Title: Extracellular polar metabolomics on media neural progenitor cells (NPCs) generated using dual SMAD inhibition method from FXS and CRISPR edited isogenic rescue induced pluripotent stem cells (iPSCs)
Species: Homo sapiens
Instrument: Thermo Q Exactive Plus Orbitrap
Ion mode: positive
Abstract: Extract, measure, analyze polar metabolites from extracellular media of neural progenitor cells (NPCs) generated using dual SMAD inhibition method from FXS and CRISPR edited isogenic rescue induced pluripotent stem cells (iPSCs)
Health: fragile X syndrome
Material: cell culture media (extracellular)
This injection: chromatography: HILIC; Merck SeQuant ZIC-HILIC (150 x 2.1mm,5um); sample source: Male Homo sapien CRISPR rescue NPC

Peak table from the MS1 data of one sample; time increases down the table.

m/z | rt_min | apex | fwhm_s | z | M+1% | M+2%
147.076 | 1.40 | 5.0e4 | 12 | - | - | -
140.034 | 1.40 | 5.0e4 | 17 | - | - | -
200.058 | 1.40 | 4.9e4 | 7 | - | - | -
284.196 | 1.40 | 4.3e4 | 33 | - | - | -
163.050 | 1.40 | 4.2e4 | 20 | - | - | -
438.378 | 1.42 | 5.3e4 | 20 | - | - | -
214.143 | 1.42 | 4.1e4 | 13 | - | - | -
353.145 | 1.42 | 4.1e4 | 22 | - | - | -
136.067 | 1.44 | 7.2e4 | 7 | - | - | -
222.116 | 1.44 | 7.1e4 | 33 | - | - | -
147.080 | 1.44 | 4.8e4 | 9 | - | - | -
148.116 | 1.47 | 1.6e5 | 107 | - | - | -
146.165 | 1.47 | 8.6e4 | 94 | - | - | -
196.080 | 1.47 | 7.3e4 | 30 | - | - | -
175.108 | 1.47 | 6.5e4 | 101 | - | - | -
220.108 | 1.47 | 6.0e4 | 33 | - | - | -
153.077 | 1.47 | 5.4e4 | 14 | - | - | -
97.040 | 1.47 | 5.3e4 | 14 | - | - | -
215.139 | 1.47 | 5.1e4 | 23 | - | - | -
204.113 | 1.47 | 4.1e4 | 7 | - | - | -
128.143 | 1.47 | 4.0e4 | 6 | - | - | -
130.123 | 1.49 | 4.8e5 | 71 | - | - | -
206.154 | 1.49 | 4.4e5 | 38 | 1 | 15 | -
137.071 | 1.49 | 2.6e5 | 23 | - | - | -
112.040 | 1.49 | 1.7e5 | 92 | - | - | -
165.066 | 1.49 | 1.3e5 | 72 | - | - | -
206.092 | 1.49 | 8.0e4 | 100 | - | - | -
163.108 | 1.49 | 7.3e4 | 23 | - | - | -
225.087 | 1.49 | 6.7e4 | 33 | - | - | -
174.077 | 1.49 | 6.7e4 | 45 | - | - | -
223.074 | 1.49 | 6.5e4 | 7 | - | - | -
128.090 | 1.49 | 6.5e4 | 36 | - | - | -
191.092 | 1.49 | 5.8e4 | 30 | - | - | -
193.108 | 1.49 | 5.7e4 | 105 | - | - | -
174.112 | 1.49 | 5.5e4 | 88 | - | - | -
156.102 | 1.49 | 4.4e4 | 14 | - | - | -
228.134 | 1.49 | 4.3e4 | 13 | - | - | -
157.061 | 1.49 | 4.2e4 | 27 | - | - | -
121.040 | 1.49 | 3.8e4 | 13 | - | - | -
225.131 | 1.52 | 1.1e5 | 48 | - | - | -
